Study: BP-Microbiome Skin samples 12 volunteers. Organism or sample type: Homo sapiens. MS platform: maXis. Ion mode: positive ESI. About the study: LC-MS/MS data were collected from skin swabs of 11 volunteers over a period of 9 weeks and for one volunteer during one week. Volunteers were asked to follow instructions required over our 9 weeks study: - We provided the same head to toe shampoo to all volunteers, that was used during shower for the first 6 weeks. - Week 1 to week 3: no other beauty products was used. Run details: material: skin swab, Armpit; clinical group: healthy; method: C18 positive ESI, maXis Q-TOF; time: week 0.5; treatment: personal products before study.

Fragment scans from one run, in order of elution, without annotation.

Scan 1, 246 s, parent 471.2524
Peak m/z	rel. int. (%)
471.253	69
462.096	38
418.396	40
417.222	44
357.153	82
344.869	51
257.186	37
241.057	37
239.172	42
237.147	45
232.171	49
228.128	56
199.979	40
193.123	46
189.034	54
179.050	38
162.027	44
161.046	49
144.014	40
130.048	46
117.070	45
97.065	100

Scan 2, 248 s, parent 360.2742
Peak m/z	rel. int. (%)
360.278	86
358.254	100
358.212	33
358.114	33
312.201	41
305.198	35
283.179	59
253.184	31
246.095	46
217.208	42
217.161	39
215.136	38
194.122	56
173.153	41
167.070	30
163.083	39
162.025	59
147.079	45
144.118	34
137.094	49
137.059	34
85.026	36

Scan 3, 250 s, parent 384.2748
Peak m/z	rel. int. (%)
384.274	100
382.260	21
367.269	25
293.181	22
285.180	21
281.179	22
253.198	29
251.212	26
233.060	24
197.130	23
185.133	27
184.077	23
179.179	20
179.051	21
177.162	25
145.816	25
145.053	25
132.099	26
116.012	22
107.062	27
104.106	29
85.026	29

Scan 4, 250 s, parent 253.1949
Peak m/z	rel. int. (%)
237.999	100
237.221	85
225.176	74
212.013	45
211.140	55
198.145	63
197.137	46
183.112	29
163.078	52
159.120	65
146.946	7
135.118	54
121.099	50

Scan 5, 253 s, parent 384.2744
Peak m/z	rel. int. (%)
384.269	76
382.705	49
382.253	93
351.217	51
325.208	46
309.216	42
271.204	45
253.191	45
241.190	44
184.072	100
179.052	45
166.093	52
146.104	40
137.011	52
131.084	42
123.113	54
123.045	68
120.946	51
119.085	42
115.074	45
100.085	56
85.030	50

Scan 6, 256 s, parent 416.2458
Peak m/z	rel. int. (%)
416.242	93
414.289	30
414.225	41
278.216	65
253.153	35
219.143	31
198.153	32
195.136	100
191.112	30
182.116	51
181.103	26
167.065	30
159.124	30
149.136	29
149.099	37
142.939	52
135.120	26
131.089	28
122.027	71
117.068	25
93.067	28
81.070	27

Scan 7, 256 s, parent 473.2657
Peak m/z	rel. int. (%)
473.269	100
370.241	12
352.230	12
278.221	10
277.216	44
259.211	19
241.196	17
231.213	12
196.140	12
195.137	43
181.044	11
179.144	12
179.049	71
177.125	16
163.108	11
162.022	56
161.133	13
135.119	13
133.106	17
99.080	28
95.084	16
93.068	15

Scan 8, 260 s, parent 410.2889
Peak m/z	rel. int. (%)
410.289	100
370.216	12
354.168	11
318.067	12
295.196	16
255.210	21
240.135	11
223.170	12
203.143	12
199.148	20
175.118	12
158.994	12
157.055	11
153.094	15
143.070	12
136.119	13
135.114	11
133.104	12
133.065	11
121.105	11
93.067	14
91.056	11

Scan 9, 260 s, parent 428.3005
Peak m/z	rel. int. (%)
428.299	100
423.016	24
393.249	18
393.210	14
385.877	25
364.368	18
361.297	20
307.195	9
273.344	5
273.222	23
226.185	38
225.191	38
195.098	21
184.079	34
162.107	45
151.108	25
135.079	17
121.103	31
113.093	20
107.082	23
93.070	38
87.042	29

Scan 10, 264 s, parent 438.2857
Peak m/z	rel. int. (%)
438.286	100
410.199	17
362.197	17
356.105	14
301.218	16
221.182	17
221.151	15
191.115	17
185.133	13
144.097	15
135.119	15
133.106	14
123.049	20
122.028	15
119.087	23
117.071	19
116.013	14
113.076	16
105.068	21
97.063	16
85.026	17
81.070	15

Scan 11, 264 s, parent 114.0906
Peak m/z	rel. int. (%)
114.161	6
114.091	100
113.026	22

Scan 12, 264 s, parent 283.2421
Peak m/z	rel. int. (%)
283.242	100
281.135	28
242.910	33
228.196	28
221.185	30
213.158	31
201.167	26
197.133	26
192.114	38
190.168	35
149.147	33
148.895	7
145.106	32
133.097	26
98.974	40
95.085	53
92.061	28
81.068	33

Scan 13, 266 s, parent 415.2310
Peak m/z	rel. int. (%)
415.228	30
413.311	35
401.234	24
400.243	24
357.169	23
355.187	24
335.229	28
269.711	31
197.153	82
179.169	26
179.142	66
177.128	32
161.131	100
159.114	28
137.132	27
123.118	24
123.085	24
122.026	93
121.105	33
119.088	47
111.082	30
109.100	29

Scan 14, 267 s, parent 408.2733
Peak m/z	rel. int. (%)
408.275	100
406.159	18
375.244	15
356.158	20
350.899	15
347.183	26
346.888	19
305.213	14
295.183	15
271.916	14
270.960	13
259.099	15
235.104	18
231.128	17
209.045	16
205.126	24
184.071	15
144.097	21
135.079	18
119.082	22
107.050	15
93.067	13

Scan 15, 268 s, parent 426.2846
Peak m/z	rel. int. (%)
426.290	100
424.266	39
424.224	44
424.191	28
407.133	33
341.258	48
331.212	31
299.365	50
293.209	44
285.193	31
253.141	30
249.083	44
229.119	38
219.232	59
218.080	36
215.023	61
205.157	27
187.091	42
168.105	31
161.061	27
114.094	35
99.077	61

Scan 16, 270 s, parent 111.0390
Peak m/z	rel. int. (%)
91.022	100
88.020	91
79.018	77

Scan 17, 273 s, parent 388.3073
Peak m/z	rel. int. (%)
388.306	100
386.354	24
386.285	46
366.260	36
346.233	21
345.195	20
343.992	29
339.127	18
333.204	22
313.299	27
312.258	16
287.966	18
284.784	22
255.162	27
200.188	22
190.203	34
175.110	20
172.103	23
169.122	22
149.128	34
135.008	23
85.028	41

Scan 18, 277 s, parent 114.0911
Peak m/z	rel. int. (%)
114.146	3
114.092	100
113.072	14
113.024	14

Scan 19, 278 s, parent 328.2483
Peak m/z	rel. int. (%)
328.253	100
307.931	26
293.181	41
292.980	42
280.140	42
277.146	30
271.215	47
271.192	47
270.174	32
269.170	53
197.119	61
190.914	38
185.149	36
170.103	41
168.144	45
167.140	46
144.097	34
130.046	26
129.069	45
92.902	30
85.030	56
80.948	26

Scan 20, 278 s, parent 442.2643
Peak m/z	rel. int. (%)
442.259	100
440.308	36
321.239	57
305.242	35
303.227	54
268.218	32
223.169	56
207.134	38
205.163	31
191.175	35
187.148	32
184.075	36
171.121	32
166.052	39
159.119	71
147.117	37
146.104	32
125.086	39
122.033	32
121.101	32
118.071	33
105.071	38

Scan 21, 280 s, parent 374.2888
Peak m/z	rel. int. (%)
374.293	100
356.259	14
340.179	20
337.244	12
335.185	24
331.211	29
311.184	26
298.258	18
270.855	16
205.134	32
203.036	27
177.165	28
161.102	36
145.049	33
112.123	29
99.079	11
93.074	26

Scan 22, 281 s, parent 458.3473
Peak m/z	rel. int. (%)
458.349	100
456.324	14
441.173	17
439.158	17
383.277	19
381.267	19
379.135	19
357.915	13
332.138	13
331.222	11
321.217	17
313.217	14
270.276	11
256.950	13
249.121	20
219.214	18
217.150	12
199.145	23
172.894	14
142.943	22
123.120	19
121.103	11

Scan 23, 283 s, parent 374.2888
Peak m/z	rel. int. (%)
374.290	100
372.250	11
372.185	11
358.886	8
356.300	9
321.233	9
315.223	21
311.184	11
297.201	9
295.197	11
261.116	11
215.235	10
183.096	11
171.178	12
147.086	11
146.053	13
145.049	11
144.097	10
143.104	15
122.105	13
86.030	14
85.028	11

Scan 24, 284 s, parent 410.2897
Peak m/z	rel. int. (%)
410.292	100
393.269	6
390.110	7
375.244	5
358.886	6
322.182	7
265.020	5
249.186	5
244.912	6
243.027	8
221.199	12
189.166	6
157.052	6
145.111	7
137.057	6
133.100	5
133.065	7
127.114	7
107.089	6
107.050	6
99.095	6
99.081	13

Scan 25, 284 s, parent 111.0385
Peak m/z	rel. int. (%)
97.028	100
88.022	72

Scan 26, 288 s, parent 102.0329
Peak m/z	rel. int. (%)
97.028	47
88.023	100
83.990	75

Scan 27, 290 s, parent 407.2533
Peak m/z	rel. int. (%)
407.249	74
405.193	32
342.978	26
326.956	27
326.195	38
296.239	26
285.180	33
273.239	47
243.207	30
221.140	40
197.080	31
189.128	34
163.122	38
145.096	46
139.053	100
130.977	34
127.111	35
125.031	38
121.038	40
113.064	40
107.087	44
93.047	44

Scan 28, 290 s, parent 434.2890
Peak m/z	rel. int. (%)
420.212	23
417.255	21
416.318	20
411.924	22
397.911	23
376.215	24
375.279	31
375.212	100
375.125	23
367.044	14
364.235	14
358.996	21
309.111	24
292.205	30
245.189	25
245.146	18
243.133	20
243.108	23
225.167	17
173.135	17
113.070	31
107.009	25

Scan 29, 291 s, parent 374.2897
Peak m/z	rel. int. (%)
374.290	100
372.304	63
372.269	40
356.270	37
355.243	26
341.191	35
313.203	43
311.180	31
266.148	33
228.118	48
179.054	41
177.123	29
85.040	61
85.033	38
85.028	42

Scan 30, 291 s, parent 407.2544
Peak m/z	rel. int. (%)
407.255	100
405.177	16
401.106	12
384.964	7
373.198	16
359.256	10
349.262	25
349.195	20
294.872	13
289.104	11
256.055	22
220.936	18
218.976	15
218.074	9
209.114	15
162.112	22
139.051	16
129.112	14
125.096	16
125.029	10
111.079	21
89.060	19

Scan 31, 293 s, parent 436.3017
Peak m/z	rel. int. (%)
436.304	100
421.301	23
399.215	19
397.194	14
393.112	15
370.725	23
343.151	19
337.098	15
314.150	23
311.177	15
265.118	17
175.115	19
173.114	16
168.048	16
162.118	24
159.119	21
143.104	19
134.106	19
111.075	18
109.062	22
97.071	23
92.120	17

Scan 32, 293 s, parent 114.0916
Peak m/z	rel. int. (%)
114.091	100
98.850	10

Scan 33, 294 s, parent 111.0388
Peak m/z	rel. int. (%)
99.013	97
96.010	100

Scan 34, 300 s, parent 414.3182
Peak m/z	rel. int. (%)
414.313	100
412.314	52
397.689	31
370.201	34
339.266	30
328.871	36
322.257	37
293.232	33
255.178	35
243.207	41
243.173	36
240.184	30
235.167	32
231.173	33
227.122	43
217.199	30
217.085	37
204.187	44
203.143	47
173.148	48
161.127	35
123.041	40

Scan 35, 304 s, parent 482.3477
Peak m/z	rel. int. (%)
482.348	100
451.225	7
447.319	6
381.356	7
349.050	5
243.212	6
207.132	5
177.117	7
159.049	5
155.103	6
151.091	5
147.113	10
146.099	5
145.050	5
143.061	5
133.099	6
124.075	6
109.100	5
107.084	6
99.081	17
89.056	5
85.026	9

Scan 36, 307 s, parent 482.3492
Peak m/z	rel. int. (%)
482.349	100
463.764	62
437.210	36
431.233	49
424.890	38
363.158	36
317.216	29
284.163	35
232.987	37
232.892	30
193.065	33
189.973	29
175.104	28
167.080	64
163.144	34
161.132	43
146.094	52
140.066	49
129.136	52
129.075	49
126.022	47
101.056	40

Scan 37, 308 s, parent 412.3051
Peak m/z	rel. int. (%)
412.304	100
410.288	76
404.230	55
394.153	47
370.909	50
355.022	49
352.976	49
352.215	81
351.234	57
341.213	45
330.994	51
225.042	48
223.144	41
204.122	46
164.149	41
157.082	50
137.129	50
127.111	59
107.006	50
95.087	47
93.070	51
85.030	49

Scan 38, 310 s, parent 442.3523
Peak m/z	rel. int. (%)
442.355	100
440.332	15
425.338	7
422.322	9
399.122	9
396.913	7
373.678	7
369.188	7
368.077	9
365.314	9
354.857	8
340.329	7
325.057	9
300.914	8
295.186	8
241.153	8
235.985	10
225.108	9
144.097	8
140.074	7
101.088	12
85.026	8

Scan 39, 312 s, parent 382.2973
Peak m/z	rel. int. (%)
382.299	100
380.260	30
368.119	15
366.264	16
359.131	16
349.243	15
342.132	19
327.161	17
323.218	17
284.941	22
241.134	22
231.206	22
215.005	20
214.131	15
210.095	15
203.197	22
190.955	22
153.128	20
153.062	24
132.980	19
125.100	23
111.079	18

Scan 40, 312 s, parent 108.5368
Peak m/z	rel. int. (%)
98.510	100
89.509	31
87.003	78

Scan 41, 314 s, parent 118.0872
Peak m/z	rel. int. (%)
118.088	100
113.962	21
107.513	24

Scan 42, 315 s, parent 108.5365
Peak m/z	rel. int. (%)
98.515	70
98.008	50
96.008	100
89.505	59
85.265	5

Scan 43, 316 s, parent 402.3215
Peak m/z	rel. int. (%)
402.321	100
400.304	38
399.749	18
387.201	25
378.099	22
377.094	18
367.372	19
364.144	17
364.068	18
359.139	21
341.665	24
336.066	31
205.194	29
198.190	24
180.186	34
168.146	24
125.095	20
125.031	26
115.079	23
97.099	21
85.043	23
82.948	28

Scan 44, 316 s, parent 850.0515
Peak m/z	rel. int. (%)
808.010	66
800.951	51
784.423	62
738.302	53
591.661	39
515.260	51
477.231	43
421.256	44
358.228	57
321.914	54
318.858	40
297.109	42
296.195	50
274.176	59
266.881	42
214.128	58
184.077	46
176.132	46
171.133	49
164.105	38
102.064	100
89.053	52

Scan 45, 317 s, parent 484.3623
Peak m/z	rel. int. (%)
484.366	100
467.346	18
461.268	22
449.117	21
443.255	21
414.854	25
391.206	23
365.234	19
354.224	23
341.202	24
329.932	20
311.177	23
292.919	23
281.251	19
264.235	19
263.234	21
232.129	18
167.109	19
143.101	20
119.082	22
99.079	24
95.084	26

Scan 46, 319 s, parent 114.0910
Peak m/z	rel. int. (%)
114.302	10
114.115	17
114.091	100
114.038	16

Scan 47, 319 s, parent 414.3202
Peak m/z	rel. int. (%)
414.320	100
412.309	8
376.092	7
352.864	7
350.299	7
341.224	7
314.207	7
303.195	8
217.220	8
212.233	7
211.224	9
211.198	9
193.193	8
157.045	7
149.135	9
145.047	7
144.100	7
131.034	8
119.086	8
97.099	8
95.085	9
85.026	10

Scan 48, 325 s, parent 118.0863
Peak m/z	rel. int. (%)
118.086	100
99.946	12

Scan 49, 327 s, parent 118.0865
Peak m/z	rel. int. (%)
118.086	100
110.468	12

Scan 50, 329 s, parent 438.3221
Peak m/z	rel. int. (%)
438.320	100
436.317	17
436.276	15
421.273	29
417.133	15
416.119	10
397.182	19
396.216	25
361.248	33
345.158	19
310.241	37
289.947	37
233.151	19
186.151	40
183.064	36
175.150	25
162.113	34
109.099	31
108.093	28
97.063	30
93.959	28
85.021	29

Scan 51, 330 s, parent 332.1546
Peak m/z	rel. int. (%)
313.172	31
298.159	37
297.236	22
277.213	37
270.273	33
266.908	25
266.220	34
253.210	22
252.894	24
235.079	25
213.147	21
179.025	24
170.036	34
165.085	24
150.976	31
149.061	100
148.988	76
135.114	44
124.844	31
122.105	31
119.088	42
105.035	40

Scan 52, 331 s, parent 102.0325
Peak m/z	rel. int. (%)
91.026	50
88.025	100

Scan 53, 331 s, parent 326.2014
Peak m/z	rel. int. (%)
283.919	36
265.218	40
263.073	28
248.254	43
236.230	15
231.230	37
201.184	27
173.145	16
166.162	37
142.940	100
125.098	48
118.086	47

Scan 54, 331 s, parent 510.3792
Peak m/z	rel. int. (%)
510.382	100
508.334	41
508.164	52
507.487	44
507.161	41
495.295	34
440.342	43
325.158	43
316.166	43
297.208	46
289.263	38
258.105	47
257.145	43
250.988	38
236.190	63
211.146	40
178.167	58
175.144	36
175.115	56
155.170	70
152.117	45
99.077	55

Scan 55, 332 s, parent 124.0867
Peak m/z	rel. int. (%)
124.089	72
91.023	100
83.058	80

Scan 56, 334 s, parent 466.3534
Peak m/z	rel. int. (%)
466.353	100
400.987	13
391.297	14
389.263	16
353.155	13
352.136	14
337.099	32
325.143	12
305.251	15
269.141	14
257.237	13
211.146	13
203.078	13
202.125	12
199.145	25
193.146	14
176.914	14
173.132	15
164.149	14
125.029	17
118.073	13
99.079	30

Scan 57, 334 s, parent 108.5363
Peak m/z	rel. int. (%)
98.512	100

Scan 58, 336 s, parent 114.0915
Peak m/z	rel. int. (%)
114.092	100
105.388	18

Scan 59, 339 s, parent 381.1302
Peak m/z	rel. int. (%)
381.135	100
374.436	9
365.329	10
365.291	7
365.256	12
364.136	14
346.211	6
344.109	7
341.144	13
339.101	11
337.379	12
335.087	5
310.661	8
305.143	12
297.249	15
251.082	10
235.082	14
193.123	8
184.976	11
173.088	10
117.096	17
80.947	11

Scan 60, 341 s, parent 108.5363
Peak m/z	rel. int. (%)
100.033	100
98.016	67
97.036	25
90.942	62
